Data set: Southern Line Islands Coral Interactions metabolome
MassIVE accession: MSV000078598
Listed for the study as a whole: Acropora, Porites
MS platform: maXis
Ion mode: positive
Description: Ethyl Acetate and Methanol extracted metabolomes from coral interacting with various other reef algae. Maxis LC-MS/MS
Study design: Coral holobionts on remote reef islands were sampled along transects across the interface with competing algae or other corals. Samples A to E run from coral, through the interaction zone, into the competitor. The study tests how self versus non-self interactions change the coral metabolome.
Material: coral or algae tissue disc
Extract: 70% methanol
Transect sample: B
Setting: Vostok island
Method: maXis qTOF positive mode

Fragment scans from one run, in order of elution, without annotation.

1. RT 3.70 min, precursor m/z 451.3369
138.1490 18
144.1004 16
185.1428 16
191.0639 16
216.9069 22
232.1548 16
240.1564 22
245.1390 24
349.2646 18
395.9359 19
407.2968 17
408.4497 20
417.9706 19
451.3383 100

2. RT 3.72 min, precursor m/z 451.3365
138.1653 16
205.1795 15
206.1872 18
269.1972 16
278.1934 15
285.1820 18
288.0734 18
294.9997 16
306.9368 16
347.1437 15
392.0128 18
393.3142 25
395.3262 20
451.3361 100

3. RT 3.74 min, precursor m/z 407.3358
127.1137 13
201.1847 12
207.0799 14
209.1042 13
223.1841 10
248.9716 14
273.9073 16
279.1669 14
293.2110 12
301.9702 12
315.1299 12
357.9632 10
405.2778 21
407.3363 100

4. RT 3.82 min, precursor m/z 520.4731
133.1185 76
177.1584 77
205.1815 66
251.1813 63
322.6905 89
341.9342 77
343.9247 68
352.9047 66
380.9545 63
411.5010 100
444.1687 65
446.9340 61
457.0301 77
501.4336 63

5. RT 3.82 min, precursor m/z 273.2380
131.9592 28
138.0530 30
144.1386 29
145.0529 30
159.1422 35
171.1316 26
179.0111 27
194.9602 28
197.1592 31
198.9874 61
217.0017 100
218.1781 30
233.1263 26
235.0175 36

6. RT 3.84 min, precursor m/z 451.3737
74.9503 18
99.0719 16
136.1024 15
166.1327 21
208.0406 23
236.8610 15
256.9715 15
285.0308 16
285.1888 26
302.2159 18
415.7556 16
449.3200 34
449.3773 17
451.3730 100

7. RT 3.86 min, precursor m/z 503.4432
120.1166 50
133.1238 100
156.1831 41
162.9514 53
205.1884 43
224.1903 44
319.1972 42
321.3582 46
367.2379 47
370.0430 43
380.9506 50
399.0631 42
399.4608 48
428.9353 68

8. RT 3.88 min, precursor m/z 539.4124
120.1117 19
127.0643 22
195.1548 19
261.2269 32
281.1726 19
320.9586 19
335.2354 22
368.9028 21
375.0258 20
386.9648 22
440.3636 20
454.2598 20
496.4007 20
539.4105 100

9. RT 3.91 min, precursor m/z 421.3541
131.9524 10
171.0379 13
194.9602 12
222.0537 11
279.0073 10
292.9179 10
295.2767 12
309.1551 12
327.0027 11
360.1394 11
367.3180 12
419.3093 15
419.3401 17
421.3522 100

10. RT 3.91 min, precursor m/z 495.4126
185.1644 27
187.8038 28
213.1794 27
299.9639 30
311.1848 25
329.8163 25
356.7365 29
365.9992 25
366.6850 26
411.9937 24
420.9505 27
427.9465 28
493.3564 51
495.4088 100

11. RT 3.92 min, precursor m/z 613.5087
142.1263 19
149.0621 20
263.1989 19
391.4218 16
479.3558 20
484.9283 17
531.2874 17
531.4525 22
531.5076 18
535.9958 18
545.4333 18
569.4515 16
569.9693 20
613.5060 100

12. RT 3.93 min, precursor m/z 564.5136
131.1077 46
132.1104 46
133.1171 46
146.1529 51
166.1173 45
177.1597 100
187.1579 49
275.1671 49
379.3904 62
396.2449 55
397.3353 45
414.1176 52
427.3414 47
463.5039 51

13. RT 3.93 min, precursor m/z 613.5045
400.0140 12
416.8887 10
422.2707 13
439.0447 10
449.1452 12
451.1301 12
457.2599 10
462.4289 12
463.1611 10
503.1019 10
521.9190 18
528.1858 13
567.0695 13
613.5022 100

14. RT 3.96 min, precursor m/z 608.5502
131.1009 19
133.1220 100
162.1646 17
177.1607 24
265.2308 18
294.8903 21
318.2364 27
328.9601 22
461.8384 21
483.1678 28
530.4205 21
531.1589 21
591.4865 19
604.7859 22

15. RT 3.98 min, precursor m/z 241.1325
54.8911 24
103.0780 25
113.0234 25
115.0832 24
116.0894 35
142.1043 45
143.1094 100
143.1842 25
144.1119 58
145.1176 23
165.9788 24
185.1590 35
191.9619 33
223.0057 35

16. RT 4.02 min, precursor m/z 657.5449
73.9712 5
173.1425 5
229.1710 5
298.2054 4
315.2305 6
414.4376 5
474.0321 5
502.9278 4
518.9039 5
542.6755 5
572.8675 5
597.1639 6
601.6327 5
657.5453 100

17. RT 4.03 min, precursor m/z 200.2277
107.0185 51
116.9678 41
117.1465 39
120.9857 47
122.9914 51
124.9862 47
125.9969 47
131.9867 50
139.0058 53
140.9994 48
157.0151 79
162.9514 55
164.1274 51
175.0150 100

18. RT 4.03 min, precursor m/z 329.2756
139.1122 74
153.1309 89
185.0859 77
193.2104 91
215.1456 75
255.2195 79
261.9797 98
268.0716 79
270.2097 81
271.2028 74
281.1893 100
285.1887 74
291.9818 98
326.2472 75

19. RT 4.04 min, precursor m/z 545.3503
133.1165 12
275.1935 13
277.2088 17
321.2106 100
338.2427 27
342.2655 12
378.8982 12
441.2579 13
454.3042 21
455.2690 17
472.3192 17
500.3177 18
501.3232 15
517.3374 17

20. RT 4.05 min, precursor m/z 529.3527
135.0294 19
248.1685 17
279.2144 17
321.2101 100
322.2152 29
338.2422 29
376.9402 21
383.4333 19
438.2956 25
439.2824 27
440.2825 18
466.3002 17
484.3168 38
485.3748 19

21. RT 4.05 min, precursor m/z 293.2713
114.1281 59
141.1125 71
184.1663 67
193.1025 73
194.1358 100
198.9492 71
213.1533 68
230.1723 82
234.1668 51
239.1714 58
240.0299 57
253.9935 56
261.9958 51
291.2340 51

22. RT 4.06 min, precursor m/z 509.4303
116.0997 14
123.1195 19
173.1687 14
184.1744 17
185.1319 14
205.1823 18
221.1873 15
229.1288 14
281.2060 14
349.6813 15
396.3043 20
476.0668 15
507.4030 14
509.4290 100

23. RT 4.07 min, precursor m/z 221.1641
133.1394 43
139.0910 51
143.1152 39
150.1333 38
153.0954 46
171.1133 84
171.1394 41
175.1103 39
179.0830 52
193.1274 49
194.1364 76
195.1409 43
212.1548 100
216.9127 45

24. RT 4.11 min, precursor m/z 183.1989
96.1028 49
98.9874 64
99.1262 39
100.0988 41
100.9932 47
115.9912 41
117.0002 94
117.9969 41
125.0062 40
126.9981 100
128.9673 43
137.0083 40
138.9995 42
139.1075 40

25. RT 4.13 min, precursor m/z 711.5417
321.2084 27
338.2408 89
339.2408 33
428.3212 9
466.3005 11
483.3279 12
484.3179 33
485.3212 11
501.3465 27
502.3572 14
513.3274 9
529.3500 100
530.3499 28
531.3627 22

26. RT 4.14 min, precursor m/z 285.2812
138.1626 67
161.9391 31
196.1766 45
200.9729 29
205.1823 31
212.1431 30
218.1192 43
224.2004 100
225.2107 41
233.1414 28
236.1355 43
258.1754 34
259.1746 32
269.2330 29

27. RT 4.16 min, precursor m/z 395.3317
102.0961 100
124.1087 72
132.9856 88
144.1170 75
188.1533 82
215.1899 72
239.1395 72
258.9952 77
279.2700 73
289.0877 75
302.3369 82
311.2550 73
333.9428 92
338.9813 82

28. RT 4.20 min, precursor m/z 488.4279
107.0769 15
150.1309 15
211.1557 19
250.9793 15
307.2354 27
308.2388 15
318.0092 16
326.0854 15
398.4112 17
401.9830 18
413.3544 17
426.3749 17
443.1456 17
488.4270 100

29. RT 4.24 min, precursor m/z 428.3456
102.0955 19
133.1196 32
144.1075 15
191.1602 16
215.1982 17
221.2465 17
249.2040 17
265.2340 17
297.2397 19
327.2726 19
361.0503 17
403.2051 18
425.3316 18
428.3443 100

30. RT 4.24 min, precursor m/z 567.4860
183.1682 20
222.1237 21
235.1944 17
328.1374 19
334.2739 19
370.2497 20
404.9806 19
435.1453 18
478.3408 21
492.3422 20
506.0305 19
565.4022 18
565.4886 24
567.4861 100

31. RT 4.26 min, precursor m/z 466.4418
145.1376 28
158.1277 63
199.2002 38
209.1889 27
210.1821 32
211.2057 41
227.1998 43
229.2181 30
264.2223 30
319.3282 73
320.3323 34
337.3425 100
338.3460 46
412.3966 75

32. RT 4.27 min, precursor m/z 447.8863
133.1237 48
144.1155 100
208.0520 36
265.1765 65
285.1920 36
296.2831 37
311.9648 37
319.0749 44
321.9149 50
337.3389 65
387.0078 45
387.3173 36
394.3097 45
405.3182 50

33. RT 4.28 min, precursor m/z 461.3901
115.9325 34
131.1077 34
133.1209 85
144.1142 100
155.1350 64
166.1412 40
251.1907 32
265.2292 30
276.2247 35
344.7668 38
354.2483 34
400.7109 30
406.9829 34
429.8138 31

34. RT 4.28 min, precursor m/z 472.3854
124.1131 10
133.1187 20
166.1327 11
178.1652 12
209.1877 9
293.2484 9
355.9099 12
401.7555 12
405.1018 9
411.7068 10
424.7981 9
425.8079 9
432.9806 14
472.3854 100

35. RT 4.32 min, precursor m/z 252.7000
94.0880 41
107.1120 39
121.1354 48
162.1393 41
166.0096 43
173.1424 51
183.9584 48
184.1609 44
185.9480 40
196.1264 45
198.9842 100
231.2064 53
236.0000 46
237.0081 49

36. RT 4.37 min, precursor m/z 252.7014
58.9007 49
123.0753 47
125.0819 39
126.1259 46
138.1419 38
145.1392 38
148.1618 54
157.0549 48
182.1567 39
198.9801 41
201.2270 52
235.0101 100
236.0181 56
237.0111 39

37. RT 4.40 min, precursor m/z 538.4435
133.1189 80
155.1350 40
272.1378 38
366.1400 45
385.4470 47
390.9138 46
415.5039 48
426.0584 43
498.5493 46
504.2320 39
504.4153 44
505.4798 39
517.2184 40
538.4405 100

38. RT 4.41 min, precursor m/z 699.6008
147.1388 37
188.1503 61
253.1979 41
265.2210 39
270.9832 42
280.1655 45
321.1975 47
522.3999 44
524.4503 37
572.4811 42
604.0665 39
666.2420 45
697.5823 60
699.6059 100

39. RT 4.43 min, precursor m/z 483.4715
110.0990 50
123.1482 62
209.1848 100
210.1705 52
300.3673 69
304.2724 58
319.3345 57
337.3435 67
338.3427 68
356.3155 59
381.9807 53
412.3958 84
413.3887 79
413.4211 63

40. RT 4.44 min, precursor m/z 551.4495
157.0549 48
162.0911 42
172.1172 44
232.2153 50
241.1225 42
270.2202 38
298.2770 57
341.3161 40
362.2199 44
398.0934 41
423.1177 42
489.4271 41
530.3104 44
551.4468 100

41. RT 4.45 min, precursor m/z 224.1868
110.1240 38
116.9635 31
120.9833 46
121.1354 38
135.1127 33
136.9816 35
150.1310 100
157.0177 34
188.1421 31
194.1294 36
195.1410 55
196.1404 33
200.9758 38
224.1843 61

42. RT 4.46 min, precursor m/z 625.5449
282.2650 28
300.1294 30
364.2533 34
408.9127 41
424.9379 35
425.3233 33
450.9440 30
494.5397 41
524.9245 41
578.4162 32
613.5452 34
623.4829 29
623.5372 50
625.5388 100

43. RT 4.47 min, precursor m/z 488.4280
119.0674 6
239.1764 6
250.1884 6
302.7143 8
305.2094 7
313.9684 6
329.0214 7
332.9577 9
336.7454 7
337.3378 11
403.2810 6
413.3770 15
470.4200 9
488.4287 100

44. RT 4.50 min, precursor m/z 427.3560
117.0862 54
133.1216 61
179.0430 66
180.1527 54
196.1850 49
277.2843 56
286.8381 64
291.9818 48
352.7363 51
397.3153 50
398.6654 49
412.3996 64
424.9252 66
427.3544 100

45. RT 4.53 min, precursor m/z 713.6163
188.1476 35
207.2288 29
300.2914 34
342.3354 29
437.2821 33
480.4109 37
508.8687 37
566.9413 39
577.9185 26
615.9042 25
621.3153 25
654.3604 26
711.5841 29
713.6160 100

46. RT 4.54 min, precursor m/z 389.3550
131.1214 10
149.0607 16
175.0939 8
178.1703 13
203.1584 11
205.1847 26
224.0412 10
253.2074 8
276.2280 9
299.1233 10
334.9875 8
383.7607 8
387.3423 20
389.3527 100

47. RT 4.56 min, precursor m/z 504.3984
185.0750 24
205.1895 24
279.2191 28
318.1689 21
322.9980 23
345.7691 22
351.9666 22
382.1441 25
382.7280 28
414.8266 26
428.9641 25
439.2531 23
446.9164 30
504.4021 100

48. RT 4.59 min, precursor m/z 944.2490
131.0143 80
412.3816 78
419.2451 68
466.4911 88
488.4324 74
637.8867 68
657.4598 82
680.4042 74
686.0076 84
823.1905 78
863.5941 76
892.8985 100
931.5162 70
944.2544 100

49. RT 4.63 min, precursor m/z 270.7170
105.0985 100
114.0158 37
121.1332 37
134.9739 55
145.1560 36
156.0587 37
181.1426 46
203.9666 41
206.1671 40
213.1818 48
225.1659 40
231.2019 43
244.1927 38
254.2632 55

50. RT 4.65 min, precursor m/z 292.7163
138.0904 53
160.1737 53
161.1739 45
175.1572 51
187.0462 49
205.0255 47
205.1681 47
222.0377 53
227.1895 55
233.1779 57
245.2137 55
261.7077 100
265.0233 64
270.7145 53

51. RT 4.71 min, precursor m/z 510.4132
109.0946 23
118.0142 24
131.1259 29
203.1402 24
250.0909 26
291.2408 23
300.1638 23
314.1236 24
381.1836 27
434.9585 28
440.5348 25
445.1718 24
464.3955 23
510.4131 100

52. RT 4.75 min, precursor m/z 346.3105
116.1031 22
154.9739 21
158.1575 19
174.1198 53
180.1634 18
187.0925 18
230.1965 100
231.2003 30
270.1810 18
272.1772 20
280.1688 21
286.2754 40
290.6873 20
298.7068 24

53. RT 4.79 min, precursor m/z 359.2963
151.1496 64
159.0719 44
159.0912 42
172.9984 46
178.1678 44
205.1367 43
217.1062 55
222.0970 48
234.1942 44
280.6898 100
285.2357 49
287.2226 46
289.6943 52
294.9620 46

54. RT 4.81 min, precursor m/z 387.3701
161.1801 27
165.2078 30
170.9754 28
189.2166 25
195.1474 33
198.1722 26
205.1817 100
221.1280 26
222.1830 29
302.9429 38
308.6653 30
313.2704 28
348.9743 28
369.3119 35

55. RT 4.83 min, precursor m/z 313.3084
120.9908 24
121.0696 26
135.0479 27
185.0687 27
185.1676 32
198.1817 25
199.1823 24
209.1761 24
227.1819 26
236.9406 25
238.2354 26
268.2732 51
294.9996 33
313.3075 100

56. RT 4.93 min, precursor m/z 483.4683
101.1010 20
102.8497 16
158.1208 23
199.2300 17
227.1990 36
253.2644 21
318.2946 27
319.3304 24
337.3384 25
338.3490 21
412.3942 100
413.3922 30
430.4005 25
455.9370 18

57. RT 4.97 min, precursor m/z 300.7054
121.1321 79
148.9333 82
159.1547 75
186.9672 79
194.0247 80
211.2482 79
218.1251 79
221.1280 84
243.1888 92
250.1601 77
255.2036 79
261.1105 74
281.2994 100
295.2150 79

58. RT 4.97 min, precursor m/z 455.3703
154.1153 42
227.0035 39
235.2066 54
280.9656 42
294.2684 65
305.7521 46
333.2701 46
381.8096 41
395.3300 40
397.3113 42
423.3326 44
423.3572 43
453.2885 100
455.3752 61

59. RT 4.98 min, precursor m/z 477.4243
200.1611 50
250.2609 62
261.7094 52
262.2084 53
373.0125 51
392.6907 55
412.3875 52
413.3850 100
424.3569 58
425.3685 53
427.3083 52
431.4205 53
475.3570 75
477.4308 51

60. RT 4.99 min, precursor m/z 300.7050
127.0104 44
142.1215 45
159.1601 42
168.0908 41
175.0834 41
194.9490 44
195.1464 44
199.0867 42
253.2038 100
253.2379 46
254.1394 54
256.2508 47
261.7058 43
277.3075 42

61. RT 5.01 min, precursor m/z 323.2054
189.1126 39
210.1734 36
214.1628 35
220.9357 37
225.1927 38
228.1596 37
230.9855 37
244.1942 100
261.7045 47
277.9874 46
285.2021 39
299.1941 37
301.1876 61
314.1928 36

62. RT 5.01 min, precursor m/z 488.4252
263.2290 3
295.0099 2
319.3228 3
337.3451 2
371.1810 2
412.3900 3
413.3713 11
414.3706 3
419.3755 2
428.9682 2
431.4044 2
470.4098 8
471.4131 4
488.4247 100

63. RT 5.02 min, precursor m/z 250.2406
98.0226 40
120.9864 47
131.1009 37
135.1566 47
151.1129 36
157.1347 36
171.1628 33
181.0917 44
198.9804 100
205.1103 35
216.9930 78
230.1664 36
234.0723 38
238.1524 35

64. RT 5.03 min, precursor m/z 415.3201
119.1131 100
137.1424 48
201.1592 45
222.1889 69
226.1197 55
231.0490 50
231.1579 45
250.1633 46
261.1587 48
261.2166 46
264.2170 46
283.0749 46
338.8017 57
399.3377 52

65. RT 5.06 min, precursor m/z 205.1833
96.1008 37
109.1278 53
119.1000 41
131.1168 43
139.0000 100
139.0558 42
161.1422 59
164.9444 37
165.0211 37
169.0651 42
171.1081 31
171.1576 31
177.1703 46
185.9616 40

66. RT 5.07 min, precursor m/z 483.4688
92.0850 16
121.1266 14
198.1640 15
199.2007 20
209.1886 22
227.1990 37
251.2285 15
319.3268 20
337.3376 58
338.3388 24
349.6924 15
412.3903 100
413.3956 24
430.0366 15

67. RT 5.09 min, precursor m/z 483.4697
138.1021 15
161.1717 16
209.1823 32
211.1999 36
213.2131 23
227.2365 25
228.1987 17
238.2097 26
243.2394 16
287.9855 16
337.3400 44
338.3551 39
412.3898 100
413.3895 34

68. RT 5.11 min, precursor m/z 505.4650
143.1056 5
211.2046 5
233.1201 4
235.1791 4
265.2599 4
277.1783 6
307.1320 4
401.6637 4
431.1683 4
450.3228 5
454.3361 4
472.3909 5
486.3771 8
505.4641 100

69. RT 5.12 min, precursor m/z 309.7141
136.1303 70
157.0150 81
158.9642 64
175.1572 66
181.0435 69
181.1801 73
187.1959 67
189.2194 78
194.0857 64
225.2525 76
229.1348 70
240.1656 85
245.1670 73
289.6985 100

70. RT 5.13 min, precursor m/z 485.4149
181.1506 8
224.2051 7
302.2538 7
319.3227 10
337.3369 34
338.3398 11
339.3482 8
412.3909 100
413.3890 16
414.3919 12
430.4056 66
431.4078 13
432.4073 7
448.4219 21

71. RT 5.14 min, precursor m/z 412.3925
107.0810 24
117.0991 23
119.1169 100
145.1440 24
159.1573 35
211.2052 22
228.2197 23
251.2411 21
253.1979 22
262.1880 22
289.6870 23
296.0775 24
331.3181 22
373.8972 22

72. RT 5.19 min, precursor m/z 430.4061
119.1142 57
133.1348 60
147.1557 48
159.1598 65
161.1649 49
197.1839 57
199.1994 51
213.2186 53
227.1967 57
227.2411 58
244.1956 61
319.3226 100
337.3398 50
412.3945 60

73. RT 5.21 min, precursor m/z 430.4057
131.1168 47
158.1143 50
209.1873 48
210.1532 41
213.2183 49
223.1959 58
227.1921 40
227.2371 52
231.2245 40
241.2588 81
319.3238 49
337.3387 100
338.3430 48
412.4179 58

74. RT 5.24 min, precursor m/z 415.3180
119.1140 100
125.1242 34
149.1350 27
170.1513 29
198.9548 31
204.9942 28
217.1619 31
237.1643 46
291.2339 27
313.1683 34
317.2429 30
328.9131 37
334.9292 40
340.6838 33

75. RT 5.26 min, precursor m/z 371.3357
167.1399 28
173.1267 25
193.0527 26
223.1959 34
234.9685 28
257.1789 30
262.9825 41
263.2925 27
271.0946 35
282.1785 26
284.9500 35
329.2784 43
354.9829 40
371.3347 100

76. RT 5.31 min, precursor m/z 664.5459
204.1429 9
206.1728 9
285.1416 12
303.7194 9
306.3406 9
385.2829 9
437.3042 100
438.3039 28
439.3147 10
447.6657 14
481.3493 10
495.4120 11
536.0049 10
581.9257 10

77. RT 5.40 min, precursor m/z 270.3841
108.0679 52
109.0946 100
109.1299 47
111.0052 81
118.0639 51
124.0377 48
129.0791 48
183.1101 45
187.9374 54
190.0993 67
195.1325 55
197.1634 44
219.1388 46
268.2685 49

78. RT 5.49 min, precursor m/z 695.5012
159.1823 11
275.1802 15
276.3173 12
350.1876 11
356.2365 12
437.3033 26
438.2994 21
495.0975 11
499.5497 13
533.4041 11
558.8940 13
660.6381 11
693.5878 11
695.5012 100

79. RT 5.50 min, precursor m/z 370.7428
111.1100 51
133.0980 53
150.0406 49
165.1259 79
181.1640 51
225.1987 59
234.0266 49
275.7121 61
280.3320 83
284.2021 90
313.2669 57
324.2778 79
352.2778 69
353.2807 100

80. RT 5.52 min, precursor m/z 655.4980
107.0810 55
127.0636 48
133.1371 49
161.1706 46
163.1013 90
193.1578 49
211.2077 63
222.1147 48
331.2605 47
375.2184 57
437.2279 50
437.3028 100
652.0201 55
653.4364 55

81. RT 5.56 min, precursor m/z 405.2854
182.1298 19
234.8434 19
262.3165 100
270.1417 28
275.1928 45
286.2729 29
291.0132 19
306.2237 32
332.1161 24
350.1273 97
357.2253 21
368.1407 26
403.3398 31
403.4568 21

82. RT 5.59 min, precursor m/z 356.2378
113.0170 25
131.0312 39
149.0537 29
156.0752 36
159.0329 32
171.0352 41
194.1412 31
196.1459 25
203.1525 35
215.1660 30
228.1122 37
275.1878 100
293.1287 30
356.2373 49

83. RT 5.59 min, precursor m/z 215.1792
105.0597 41
105.0822 52
117.0926 41
123.9956 42
130.1113 40
136.9513 46
145.0960 46
159.0016 100
163.0479 58
165.0978 45
175.0202 54
181.9552 50
183.1089 40
199.1373 52

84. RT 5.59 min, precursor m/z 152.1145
87.0445 37
96.0402 50
96.0528 100
104.0360 52
105.0557 46
116.9579 39
123.0731 54
124.0333 37
129.0170 28
129.0509 30
133.0383 30
134.9737 57
135.9863 34
142.0527 29

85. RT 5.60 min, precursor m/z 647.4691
249.1693 18
262.3186 21
270.1441 20
322.2614 15
350.1269 96
356.7439 14
368.1404 100
368.1852 13
425.0811 15
437.3001 57
438.3061 17
481.2361 15
489.0836 13
629.4459 13

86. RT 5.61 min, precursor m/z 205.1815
91.0811 46
107.1243 42
109.0634 44
116.9613 51
117.0603 44
121.0499 44
123.0576 40
132.0804 57
133.1329 48
139.0628 44
147.0542 100
161.1750 41
164.9597 43
181.1051 56

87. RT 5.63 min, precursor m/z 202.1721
96.1067 53
111.0765 58
112.0815 70
117.0539 53
120.0860 53
121.0806 73
124.0365 54
124.0909 64
130.1001 58
133.1348 57
137.0608 63
138.0550 100
156.0641 75
200.2540 66

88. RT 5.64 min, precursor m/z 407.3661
69.0948 43
105.0803 100
126.0722 43
128.0984 48
139.0886 41
149.1641 42
165.1080 42
189.0715 43
212.1837 43
215.1796 66
244.2017 41
264.3289 50
292.0633 47
332.1056 65

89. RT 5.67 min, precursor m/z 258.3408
60.0705 94
98.0866 96
117.0991 94
123.1128 78
132.0872 93
142.0124 83
143.1199 89
147.1484 78
175.0992 93
187.1523 85
199.1232 100
199.9668 83
219.1404 83
235.0051 87

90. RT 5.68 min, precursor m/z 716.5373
201.8995 53
259.3034 100
261.1001 79
261.3131 40
276.3355 91
277.3332 39
294.3477 64
385.1968 35
437.2996 64
438.3039 64
453.2815 53
455.2529 39
464.3311 38
716.5308 36

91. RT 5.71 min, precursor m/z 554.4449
112.1489 31
149.1690 35
244.1706 34
262.9663 30
263.1245 31
276.3357 100
312.1862 30
312.9076 32
332.2643 28
338.1937 29
363.0992 34
407.0752 30
437.3028 32
468.5397 30
